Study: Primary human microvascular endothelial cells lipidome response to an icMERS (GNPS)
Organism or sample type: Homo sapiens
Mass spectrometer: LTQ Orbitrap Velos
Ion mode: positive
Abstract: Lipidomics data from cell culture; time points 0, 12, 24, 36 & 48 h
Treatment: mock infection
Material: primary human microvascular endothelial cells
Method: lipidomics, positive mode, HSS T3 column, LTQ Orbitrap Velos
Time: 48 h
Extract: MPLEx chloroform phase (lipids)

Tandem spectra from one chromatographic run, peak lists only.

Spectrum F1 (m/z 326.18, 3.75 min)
133.0857   999;
221.1016   430;
309.1536   367;
133.0494   183;
221.1378   141;
177.1117   136;
177.0753   61

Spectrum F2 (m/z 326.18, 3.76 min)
309.1948   999;
221.1074   311;
133.0656   178;
177.1663   51;
89.0709   45

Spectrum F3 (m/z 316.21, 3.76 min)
216.1028   999;
102.1247   905;
299.1746   683;
298.1676   399;
123.1160   245;
184.1651   170;
281.1454   157;
260.1645   150;
176.1258   142;
255.2621   81;
256.1870   80;
284.2424   74;
239.2578   59;
270.1957   57;
188.1208   44;
187.1678   44;
253.2266   42;
128.1475   39;
159.0887   35;
241.2532   35;
299.9008   32;
272.2708   32

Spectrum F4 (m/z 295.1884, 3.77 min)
277.1927   999;
149.1156   242;
123.1600   174;
259.2654   162;
221.1643   148;
237.1505   140;
179.0910   117;
278.1316   115;
249.2749   111;
157.1734   108;
235.1656   108;
137.0809   101;
159.1170   98;
211.1157   62;
239.1553   60;
222.0726   60;
195.1122   59;
167.1501   54;
165.1887   45;
253.2636   44;
139.1124   42;
155.1657   42

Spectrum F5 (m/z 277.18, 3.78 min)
221.1272   999;
259.1594   718;
249.2429   99;
203.0906   84;
149.0574   69;
217.1580   68;
219.1905   67;
235.1423   64;
165.0849   62;
260.1835   55;
231.1959   53;
137.1402   48;
155.0966   47;
193.1516   43;
161.1967   34

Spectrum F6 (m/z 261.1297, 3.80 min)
243.1068   999;
215.1146   337;
203.1150   333;
233.0786   231;
205.1678   199;
149.1276   193;
201.1751   172;
244.0555   142;
217.1353   133;
139.1054   128;
229.1160   122;
218.9811   94;
187.2358   82;
225.2067   79;
185.1643   72;
197.1778   59;
135.1089   56;
231.2283   53;
179.2313   53;
123.1136   51;
173.2022   47;
162.9395   47

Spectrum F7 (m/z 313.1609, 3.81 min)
181.1051   999;
195.1000   524;
255.1049   517;
183.0652   341;
239.1583   246;
197.1005   224;
295.1961   220;
137.0066   198;
253.0973   182;
123.0574   155;
281.2314   133;
225.1225   79;
231.1399   73;
138.1244   70;
179.1658   64;
167.1960   52;
139.1180   34;
237.1963   33;
155.1579   31;
223.2037   31;
211.2266   30

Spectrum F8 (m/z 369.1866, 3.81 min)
309.1837   999;
295.1301   774;
237.0839   582;
287.1379   361;
197.0662   315;
235.1373   251;
177.1138   195;
351.2221   191;
181.1404   187;
105.0586   172;
183.0671   164;
313.1334   158;
137.0456   153;
251.1349   146;
193.0938   138;
179.1097   133;
123.0283   132;
311.1745   127;
195.0926   122;
223.0978   113;
281.1514   103;
253.1286   97

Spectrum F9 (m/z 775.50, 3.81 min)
399.2437   999;
398.2404   610;
400.2463   585

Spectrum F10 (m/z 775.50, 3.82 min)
399.3314   999;
398.4233   647;
400.2339   551

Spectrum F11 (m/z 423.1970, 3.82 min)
363.2484   999;
341.1649   609;
405.3548   387;
365.2148   271;
349.1982   263;
335.2143   216;
377.2671   204;
251.1467   201;
291.1767   153;
265.1575   143;
414.7058   128;
305.2860   118;
293.1555   116;
193.1237   109;
235.1606   108;
378.3722   94;
391.2227   92;
279.2661   86;
223.1665   85;
249.1300   84;
309.1729   83;
237.1445   83

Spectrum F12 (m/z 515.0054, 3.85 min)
186.9950   999;
268.9979   490;
104.9918   319

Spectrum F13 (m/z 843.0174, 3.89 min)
679.0040   999;
760.9659   376;
514.9921   188;
677.8634   46;
596.9856   43

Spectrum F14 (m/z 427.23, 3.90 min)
427.2297   999;
306.8509   267;
164.9201   185;
353.1927   179;
235.1299   175;
295.1508   159;
195.0988   109;
181.0831   109;
367.2377   105;
255.1196   103;
183.0621   90;
123.0413   89;
293.1720   77;
179.1035   64;
137.0571   59;
237.1092   57;
177.0885   56;
221.1141   52;
279.1561   49;
335.1833   46;
197.0778   41;
223.0936   41

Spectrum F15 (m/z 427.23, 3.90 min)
367.2324   999;
353.1805   987;
295.1394   833;
235.1102   792;
345.1198   567;
255.1734   510;
195.1081   463;
410.2388   300;
307.1198   293;
335.1888   281;
177.1220   270;
237.1381   267;
293.1378   264;
181.1746   256;
197.0923   236;
279.1718   203;
183.1029   202;
369.2350   197;
223.1085   190;
137.0431   185;
395.2780   172;
123.0520   159

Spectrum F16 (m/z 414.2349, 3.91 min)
397.2719   999;
354.4307   664;
356.3318   538;
396.3849   467;
357.2502   359;
332.2120   355;
353.3212   287;
333.1136   204;
339.2930   186;
296.2502   175;
255.1791   173;
355.3460   169

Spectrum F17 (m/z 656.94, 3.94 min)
574.9759   999;
492.9830   194;
492.3517   30

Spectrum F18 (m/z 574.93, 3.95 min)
246.9232   999;
328.9257   967;
199.1795   422;
164.9203   125;
198.1850   90;
410.9296   60;
128.9534   42

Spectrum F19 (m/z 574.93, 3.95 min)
199.1171   999;
492.9146   682;
200.1345   166;
410.9049   83;
198.1511   79;
557.3255   60;
329.1734   41;
501.3710   39;
543.3980   34;
182.0899   33;
369.2226   32

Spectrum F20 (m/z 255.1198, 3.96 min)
181.1525   999;
237.1460   620;
123.0677   568;
195.0995   488;
137.0049   436;
138.0739   196;
197.0971   168;
140.1231   156;
255.1223   140;
223.1055   91;
238.2076   62;
183.0596   62;
139.0663   54;
209.1646   54;
187.0858   46;
173.0307   38;
199.1535   34;
213.2544   32;
167.1934   32

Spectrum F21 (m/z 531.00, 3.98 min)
473.1052   999;
487.0303   619;
471.3590   447;
449.0192   329;
156.1491   243;
513.4506   184;
376.3197   183;
171.2212   158;
399.2170   125;
457.4641   118;
472.3407   105;
501.3971   103;
512.6074   89;
411.2928   83;
339.3508   81;
255.1964   78;
522.8024   77;
514.3429   77;
415.4013   77;
443.2333   72;
461.3622   72;
267.1107   71

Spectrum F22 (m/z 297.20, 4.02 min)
297.2024   999;
227.1248   831;
195.0986   777;
165.0880   125;
151.0723   66;
265.1771   28

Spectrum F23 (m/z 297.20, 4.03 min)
227.1298   999;
195.1111   204;
279.2130   189;
196.0779   79;
265.1758   48;
181.1255   34

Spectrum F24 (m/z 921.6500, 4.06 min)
750.6592   999;
878.3245   815;
855.8733   632;
889.6344   563;
851.9016   516;
670.4977   507;
763.5261   454;
724.3698   431;
904.5958   426;
818.6583   388;
665.6281   372;
853.8419   358;
676.6606   318;
835.0085   315;
593.5723   310;
839.3678   297;
803.9232   292;
563.4328   282;
608.9119   256;
669.6094   220;
728.7370   213;
751.7401   188

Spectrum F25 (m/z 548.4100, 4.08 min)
171.1158   999;
172.1317   730;
173.1217   574;
377.2730   149;
376.2376   71;
531.3751   39;
154.1476   35;
530.3969   31

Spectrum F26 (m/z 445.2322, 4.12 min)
429.2117   999;
371.2191   712;
427.4042   562;
195.0155   417;
253.2173   411;
313.1983   386;
437.0607   344;
385.2444   311;
428.3805   259;
181.0914   200;
387.2312   191;
255.1715   186;
311.3011   186;
171.1793   184;
297.2447   166;
399.3519   146;
137.0409   135;
377.2656   133;
309.0258   113;
197.2525   105;
314.1002   99;
269.1415   98

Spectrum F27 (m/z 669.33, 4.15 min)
652.2683   999;
295.2627   814;
339.9508   266;
651.3936   163;
277.2685   71

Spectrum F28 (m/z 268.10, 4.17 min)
136.0243   999;
250.1181   181;
251.1501   135;
253.2187   75

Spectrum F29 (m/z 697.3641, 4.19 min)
323.3048   999;
680.2684   910;
340.0134   252;
677.8440   32

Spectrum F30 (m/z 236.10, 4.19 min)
178.0623   999;
219.1014   916;
97.0881   507;
138.1272   61;
150.0308   61;
177.0542   56;
218.1277   36;
190.0625   34;
160.0969   32

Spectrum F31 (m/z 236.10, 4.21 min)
219.1456   999;
218.1313   486;
159.0554   128;
208.2509   110;
113.1544   50;
178.0872   49;
177.1667   38;
150.1449   35;
209.2421   30

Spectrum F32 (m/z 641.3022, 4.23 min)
624.2394   999;
267.3051   417;
340.0844   170;
622.8895   81;
621.6999   31

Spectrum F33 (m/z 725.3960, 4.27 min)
708.4182   999;
333.4036   346;
340.0804   224;
707.2906   165

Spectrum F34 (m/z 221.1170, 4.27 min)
221.1166   999;
165.0542   155;
193.1219   95;
149.0594   89;
179.1064   65;
203.1064   61;
137.0596   42;
193.0858   35;
175.1112   34;
99.0437   32;
165.0907   20;
151.0743   19;
161.0956   17;
151.1116   16;
203.1426   14;
163.1117   13;
135.0799   12;
147.0801   12;
175.0748   11;
149.0960   11;
133.1006   9;
161.1322   9

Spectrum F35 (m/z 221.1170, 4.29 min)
203.1891   999;
165.0039   428;
99.0393   252;
193.0691   158;
161.1484   138;
179.1638   126;
163.1499   120;
149.1517   108;
175.2161   93;
151.1029   36;
111.1187   31

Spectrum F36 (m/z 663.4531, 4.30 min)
495.2639   999;
551.3268   767;
607.3889   238;
439.2018   114

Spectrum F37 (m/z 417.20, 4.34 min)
400.2728   999;
399.3516   638;
329.3506   211;
372.3387   201;
387.1709   154;
408.7397   149;
343.2597   146;
285.2895   124;
201.2517   118;
385.1535   105;
313.1884   105;
181.1653   103;
138.1535   94;
217.1568   82;
211.1547   81;
356.9306   81;
239.1642   77;
202.2265   68;
373.3032   67;
359.1983   66;
203.2139   64;
311.3080   64

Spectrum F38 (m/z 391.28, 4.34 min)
307.1843   999;
289.1776   491;
306.1802   447;
222.1238   88;
133.0854   78;
167.0668   37;
151.0728   31

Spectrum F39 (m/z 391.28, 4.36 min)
382.4410   999;
289.2023   781;
307.2243   667;
374.2791   266;
279.1218   230;
373.2266   223;
306.2247   215;
148.9754   179;
383.2855   157;
308.2823   140;
361.1913   69;
363.2973   57;
167.0894   45;
334.3171   37;
292.2639   33

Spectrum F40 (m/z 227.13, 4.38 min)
169.0764   999;
209.1275   702;
210.2614   267;
195.1152   110;
123.0934   107;
181.1638   104;
167.1336   86;
191.1677   80;
57.9824   73;
138.0843   70;
153.1421   53;
168.1501   41;
139.0638   39;
149.1266   32

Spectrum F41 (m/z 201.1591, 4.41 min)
74.0978   999;
138.1099   678;
183.0935   459;
171.0905   434;
156.1532   403;
168.1055   217;
102.0625   190;
184.1136   153;
123.0940   132;
99.0448   101;
173.1713   95;
145.1281   60;
57.9985   50;
153.0872   46;
128.1453   42

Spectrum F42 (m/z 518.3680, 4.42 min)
143.1176   999;
142.1588   450;
143.1620   175

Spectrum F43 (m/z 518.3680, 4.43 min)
143.0772   999;
142.1571   219;
501.2944   112;
509.7755   64

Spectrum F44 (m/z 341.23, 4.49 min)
195.0986   999;
341.2282   349;
271.1508   320;
165.0880   162;
277.1764   80;
309.2026   52;
241.1405   31

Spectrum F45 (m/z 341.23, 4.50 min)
271.1268   999;
195.0886   360;
341.2271   129;
277.1686   99;
309.1668   40

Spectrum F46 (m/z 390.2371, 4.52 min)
306.2475   999;
307.1821   157;
362.2663   54;
223.0904   42;
372.2589   30

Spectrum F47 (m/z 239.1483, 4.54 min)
221.1312   999;
133.0839   501;
181.0604   168;
89.0901   160;
177.0875   149;
203.1586   143;
222.2630   128;
179.1778   121;
123.1105   111;
151.1408   94;
211.2219   91;
138.1782   90;
193.1716   86;
140.1492   82;
207.1964   80;
195.2315   74;
169.1414   69;
182.2354   62;
165.1687   49;
161.1416   46;
197.1931   43;
163.1891   41

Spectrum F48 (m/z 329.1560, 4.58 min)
255.1363   999;
197.1039   449;
137.0204   362;
183.0429   338;
181.1087   168;
311.1323   163;
269.1862   133;
195.0730   127;
123.0167   119;
239.1450   90;
253.0269   72;
250.9711   67;
138.0627   65;
211.1914   52;
312.1042   52;
139.0755   49;
165.1300   46;
237.1995   44;
136.0553   36;
124.9870   32;
95.1223   30

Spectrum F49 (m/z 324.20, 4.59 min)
306.1850   999;
255.2225   573;
307.2028   463;
267.1675   225;
193.1029   223;
289.1835   210;
152.1849   169;
279.1850   169;
265.2122   168;
209.1096   166;
140.1511   159;
251.1605   153;
266.1512   151;
240.1555   149;
138.1284   148;
181.0352   126;
211.1314   122;
278.2101   112;
239.1141   107;
264.2738   100;
292.2156   91;
226.0743   91

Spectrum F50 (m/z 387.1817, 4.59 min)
105.0695   999;
255.1200   153;
331.1300   152;
183.0626   100;
195.0990   80;
313.1616   52;
181.0833   49

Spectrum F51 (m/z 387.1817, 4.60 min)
105.0910   999;
331.1335   603;
281.0953   427;
255.1603   379;
313.1870   220;
195.0886   201;
127.0424   147;
183.0837   147;
263.0840   130;
369.2397   104;
181.1104   100;
265.2155   99;
327.2426   96;
197.0939   63;
119.1301   63;
136.9977   60;
171.1688   56;
233.0602   51;
253.1620   44;
123.0587   38;
145.0458   37;
245.1935   35

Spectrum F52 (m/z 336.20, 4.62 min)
318.2155   999;
319.1831   349;
252.2327   260;
279.2782   151;
123.0643   150;
301.1663   134;
291.1424   131;
308.2712   105;
115.0633   104;
278.2515   100;
169.0978   91;
140.1535   76;
261.2218   73;
304.2783   65;
155.1209   61;
121.1416   58;
113.1389   56;
251.0939   52;
139.1123   46;
300.2348   43;
292.2784   41;
141.1838   40

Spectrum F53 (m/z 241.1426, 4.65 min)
223.1324   999;
205.1218   959;
241.1418   490;
177.1270   489;
195.1375   238;
139.0739   177;
165.0905   167;
167.0699   147;
153.0543   136;
151.1478   135;
149.1321   123;
168.1379   96;
125.0594   87;
135.1166   86;
123.1164   84;
179.1427   80;
224.2003   79;
153.0903   74;
97.1006   73;
121.1008   73;
123.0800   62;
163.1113   59

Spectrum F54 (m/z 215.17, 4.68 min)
97.0773   999;
74.0831   500;
123.0823   418;
197.1977   324;
156.0965   261;
138.1618   249;
155.1027   164;
187.1906   146;
198.1404   120;
181.2118   111;
157.0713   111;
121.0928   106;
182.2328   78;
95.1205   76;
116.0829   67;
179.0488   62;
158.1673   54;
58.0092   50;
159.1342   47;
113.1363   42;
173.1578   38;
82.1066   33

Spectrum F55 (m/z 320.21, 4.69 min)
303.1563   999;
285.2275   427;
302.3231   341;
185.1528   159;
245.0795   145;
113.0993   129;
227.1036   100;
235.2444   89;
127.1304   87;
139.1730   75;
167.1178   73;
97.1261   62;
267.2737   48;
195.1295   46;
263.2422   40;
284.2474   36;
288.2658   33

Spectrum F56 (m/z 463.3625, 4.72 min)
376.2545   999;
445.1914   514;
446.2704   71;
405.0667   49;
433.2534   39;
403.2150   31

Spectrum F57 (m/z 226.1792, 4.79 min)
226.1796   999;
180.1742   886;
208.1690   710;
163.1476   530;
198.1847   286;
181.1582   260;
121.1007   160;
95.0850   144;
173.1319   138;
107.0851   135;
97.1006   108;
209.1531   101;
124.1116   77;
114.0910   75;
111.0800   67;
128.1067   55;
138.1274   53;
93.0693   53;
190.1583   48;
100.0752   48;
97.0643   47;
109.1009   44

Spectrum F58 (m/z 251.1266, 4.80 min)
233.1167   999;
205.1217   645;
149.0593   421;
251.1252   75;
123.0800   30

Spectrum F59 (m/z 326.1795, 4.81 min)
309.1767   999;
221.1141   333;
133.0533   179;
255.1316   80;
177.0846   48;
89.0565   41;
256.1501   35

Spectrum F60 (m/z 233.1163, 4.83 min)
205.1219   999;
149.0594   787;
233.1169   450;
121.0280   32
